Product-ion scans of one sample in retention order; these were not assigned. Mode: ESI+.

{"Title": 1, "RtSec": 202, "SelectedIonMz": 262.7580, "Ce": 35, "moz": [59.0494, 60.0527, 87.0350, 112.8963, 114.8936, 208.9464], "rel": [23, 6, 6, 100, 51, 6]}

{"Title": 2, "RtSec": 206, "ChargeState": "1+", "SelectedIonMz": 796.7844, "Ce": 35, "moz": [112.8961, 208.9225, 219.1561, 260.7621, 262.7594, 264.7568, 315.7632, 317.7605, 337.0686, 366.7694, 368.7659, 370.7611, 421.7696, 423.7657], "rel": [23, 10, 11, 76, 100, 30, 18, 14, 10, 12, 31, 21, 37, 52]}

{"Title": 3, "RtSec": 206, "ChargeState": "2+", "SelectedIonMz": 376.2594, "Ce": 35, "moz": [53.3226, 53.6976, 55.7314, 64.0489, 65.3428, 69.9594, 77.8904, 83.0495, 85.8364, 100.0678, 105.1722, 112.8961, 117.7629, 119.1452, 132.4566, 144.0597, 145.1311, 149.9821, 149.9981, 150.0060, 150.0141, 173.5468, 179.9790, 219.1108, 308.9621, 326.5157, 336.8056, 356.4485, 376.2610, 641.2631], "rel": [10, 9, 10, 10, 10, 10, 12, 15, 11, 9, 12, 38, 11, 11, 9, 10, 10, 14, 21, 9, 10, 24, 12, 11, 10, 12, 10, 9, 100, 11]}

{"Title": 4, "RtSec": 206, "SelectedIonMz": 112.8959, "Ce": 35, "moz": [95.0244, 112.8961], "rel": [99, 100]}

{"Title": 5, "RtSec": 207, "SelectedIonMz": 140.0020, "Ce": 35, "moz": [50.6893, 56.8800, 56.8877, 57.5739, 68.5960, 69.0337, 79.3014, 99.4256, 109.8654, 112.2261], "rel": [89, 89, 84, 100, 81, 79, 78, 94, 82, 81]}

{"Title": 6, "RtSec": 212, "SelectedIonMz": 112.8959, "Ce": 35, "moz": [69.0450, 95.0243, 112.8961], "rel": [41, 91, 100]}

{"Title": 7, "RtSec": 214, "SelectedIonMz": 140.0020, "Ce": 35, "moz": [63.9553, 69.0339, 73.9243, 77.0117], "rel": [98, 98, 85, 100]}

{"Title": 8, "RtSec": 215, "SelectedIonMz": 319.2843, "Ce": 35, "moz": [59.0494, 112.8963, 120.9547, 149.9727, 149.9803, 149.9961, 176.0955, 193.9968, 243.0455, 261.2039, 303.3056], "rel": [26, 100, 16, 19, 20, 21, 16, 17, 14, 14, 17]}

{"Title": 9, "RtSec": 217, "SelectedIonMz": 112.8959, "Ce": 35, "moz": [69.0134, 112.8963], "rel": [28, 100]}

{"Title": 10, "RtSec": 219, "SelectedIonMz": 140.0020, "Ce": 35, "moz": [50.4072, 54.1238, 64.5599, 64.9234, 66.1035, 69.0338, 69.5119, 70.9914, 79.4459, 101.5416, 101.6274, 106.7818], "rel": [66, 67, 80, 72, 69, 100, 67, 67, 91, 76, 76, 67]}

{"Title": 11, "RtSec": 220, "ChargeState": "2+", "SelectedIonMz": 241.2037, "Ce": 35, "moz": [51.9063, 52.1751, 58.0655, 65.5654, 70.8958, 73.3915, 74.1111, 74.1389, 77.1498, 81.0702, 84.6920, 98.6871, 98.9757, 108.8192, 109.3519, 123.1172, 129.7751, 136.9575, 140.1437, 184.0771, 189.2339, 241.2047, 342.2661, 343.2686, 408.2081, 425.5154, 464.3012], "rel": [7, 9, 100, 8, 7, 8, 7, 7, 7, 27, 8, 8, 9, 8, 7, 32, 7, 9, 8, 8, 9, 35, 45, 11, 9, 8, 9]}

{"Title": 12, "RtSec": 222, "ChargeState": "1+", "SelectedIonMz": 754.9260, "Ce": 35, "moz": [89.0430, 112.8960, 114.8934, 129.9226, 206.0277, 220.9011, 326.9082, 328.9031, 381.9082, 413.3680, 589.9697, 649.7262, 720.6725], "rel": [36, 100, 57, 64, 34, 76, 49, 47, 64, 37, 41, 37, 38]}

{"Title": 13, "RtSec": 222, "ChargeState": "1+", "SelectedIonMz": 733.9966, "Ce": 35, "moz": [78.9901, 108.9935, 112.8962, 149.9759, 149.9840, 149.9998, 182.9167, 186.7916, 261.1759, 313.0841, 313.9835, 423.6903], "rel": [69, 100, 69, 79, 85, 85, 62, 64, 79, 77, 64, 74]}

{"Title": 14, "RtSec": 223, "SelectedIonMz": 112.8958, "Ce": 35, "moz": [88.9055, 89.9930, 112.8961], "rel": [39, 39, 100]}

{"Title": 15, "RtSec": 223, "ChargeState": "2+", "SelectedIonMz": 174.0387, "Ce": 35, "moz": [51.6963, 57.2175, 58.0084, 65.5644, 82.4487, 90.3335, 100.0762, 123.2064, 157.1343, 162.8055, 168.3449, 174.0396, 184.0843, 267.1556, 280.7042], "rel": [13, 11, 11, 11, 13, 13, 100, 12, 12, 15, 13, 82, 12, 14, 12]}

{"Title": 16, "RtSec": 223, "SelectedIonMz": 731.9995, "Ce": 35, "moz": [73.0523, 232.2399, 277.0278, 283.1435, 296.3284, 369.0793, 379.2120], "rel": [100, 89, 77, 80, 82, 86, 87]}

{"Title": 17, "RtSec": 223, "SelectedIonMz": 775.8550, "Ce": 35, "moz": [53.9130, 112.8962, 128.9821, 149.9734, 149.9901, 149.9987, 150.0074, 154.9552, 157.9501, 186.8291, 188.8261, 239.8326, 241.8292, 258.8702, 267.9195, 347.8375, 348.1512, 372.7714, 400.8401, 402.8388, 447.5479, 550.3038], "rel": [44, 49, 48, 49, 76, 57, 43, 41, 42, 97, 66, 67, 100, 43, 44, 67, 42, 48, 78, 60, 47, 50]}

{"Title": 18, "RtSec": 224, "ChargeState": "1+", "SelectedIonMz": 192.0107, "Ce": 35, "moz": [51.3144, 53.6813, 63.1601, 68.2348, 74.6683, 91.0547, 173.5225, 173.5347], "rel": [47, 45, 41, 47, 42, 96, 50, 100]}

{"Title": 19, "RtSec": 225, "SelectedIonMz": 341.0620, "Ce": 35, "moz": [53.0761, 64.9108, 100.1228, 114.8937, 152.1841, 190.0134, 323.9182], "rel": [6, 5, 5, 7, 5, 100, 5]}

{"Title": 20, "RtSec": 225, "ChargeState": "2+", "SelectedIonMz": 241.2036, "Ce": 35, "moz": [58.0655, 58.8117, 81.0702, 89.9477, 98.9757, 123.1173, 128.6058, 128.7516, 140.1438, 158.9327, 241.2047, 259.8185, 273.9144, 294.0857, 342.2651, 343.2675, 374.7069], "rel": [100, 5, 19, 5, 7, 25, 5, 5, 6, 5, 27, 5, 5, 4, 43, 11, 5]}

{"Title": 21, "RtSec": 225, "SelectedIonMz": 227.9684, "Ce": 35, "moz": [70.9407, 83.9572, 114.9904, 143.8518, 146.1185, 147.9956, 160.1878, 175.2103, 189.2409, 199.1257], "rel": [69, 67, 85, 71, 63, 75, 65, 70, 71, 100]}

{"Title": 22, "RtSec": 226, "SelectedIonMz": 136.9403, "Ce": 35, "moz": [55.0295, 55.9746, 72.9629, 92.0248, 110.0352, 119.0356], "rel": [38, 30, 33, 36, 62, 100]}

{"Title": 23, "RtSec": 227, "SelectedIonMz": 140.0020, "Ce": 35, "moz": [69.0338, 85.0931, 91.9527, 122.0737], "rel": [100, 67, 65, 56]}

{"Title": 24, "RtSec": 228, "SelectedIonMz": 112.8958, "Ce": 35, "moz": [54.9958, 61.9344, 112.8964], "rel": [47, 47, 100]}

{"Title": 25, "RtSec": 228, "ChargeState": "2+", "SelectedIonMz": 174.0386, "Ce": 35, "moz": [50.6855, 51.2392, 53.1275, 74.6562, 97.3159, 100.0763, 102.6434, 103.9600, 106.2608, 107.0064, 116.6027, 159.9213, 161.5544, 164.3181, 174.0393, 217.6990, 220.5554, 262.6579, 297.0499, 297.2400], "rel": [10, 10, 9, 10, 12, 89, 11, 11, 12, 10, 11, 10, 11, 10, 100, 12, 10, 10, 11, 13]}

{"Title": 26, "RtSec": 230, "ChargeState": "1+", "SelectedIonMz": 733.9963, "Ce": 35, "moz": [54.9114, 56.0085, 89.9856, 114.8973, 149.0964, 184.9649, 188.9224, 200.1763, 336.4110, 394.8855, 436.9172, 646.2337], "rel": [90, 95, 90, 93, 83, 91, 95, 85, 96, 100, 92, 94]}

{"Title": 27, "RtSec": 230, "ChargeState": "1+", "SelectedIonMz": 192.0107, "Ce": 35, "moz": [60.0747, 102.1052, 161.8284, 161.9041], "rel": [91, 99, 100, 93]}

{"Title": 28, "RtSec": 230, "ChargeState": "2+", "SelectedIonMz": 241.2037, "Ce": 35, "moz": [50.4714, 53.3517, 55.1120, 58.0655, 75.0135, 75.8713, 81.0702, 98.9758, 123.1172, 173.5346, 173.6329, 196.1108, 210.2868, 223.6929, 241.2047, 308.3155, 342.2646], "rel": [5, 5, 5, 100, 6, 6, 14, 11, 17, 9, 5, 6, 6, 6, 26, 6, 35]}

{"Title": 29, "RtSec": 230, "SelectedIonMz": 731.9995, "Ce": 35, "moz": [50.9310, 64.8884, 81.0861, 138.8500, 140.8752, 157.8911, 206.1485, 464.7312], "rel": [82, 66, 79, 89, 96, 90, 100, 73]}

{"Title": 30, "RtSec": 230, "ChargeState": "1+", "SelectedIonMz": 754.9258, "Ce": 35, "moz": [68.8903, 112.8960, 136.9541, 217.1777, 255.9200, 324.9112, 353.9521, 596.6842], "rel": [47, 100, 57, 54, 45, 55, 52, 60]}

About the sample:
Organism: Vibrio cholerae
Instrument: Thermo Fusion Orbitrap
Study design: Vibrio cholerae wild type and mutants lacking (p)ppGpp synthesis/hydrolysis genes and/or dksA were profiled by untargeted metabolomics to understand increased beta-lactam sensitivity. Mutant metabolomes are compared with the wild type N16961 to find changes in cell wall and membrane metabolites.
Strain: N16961 background
Method: hilic pos
Material: bacterial cells
Run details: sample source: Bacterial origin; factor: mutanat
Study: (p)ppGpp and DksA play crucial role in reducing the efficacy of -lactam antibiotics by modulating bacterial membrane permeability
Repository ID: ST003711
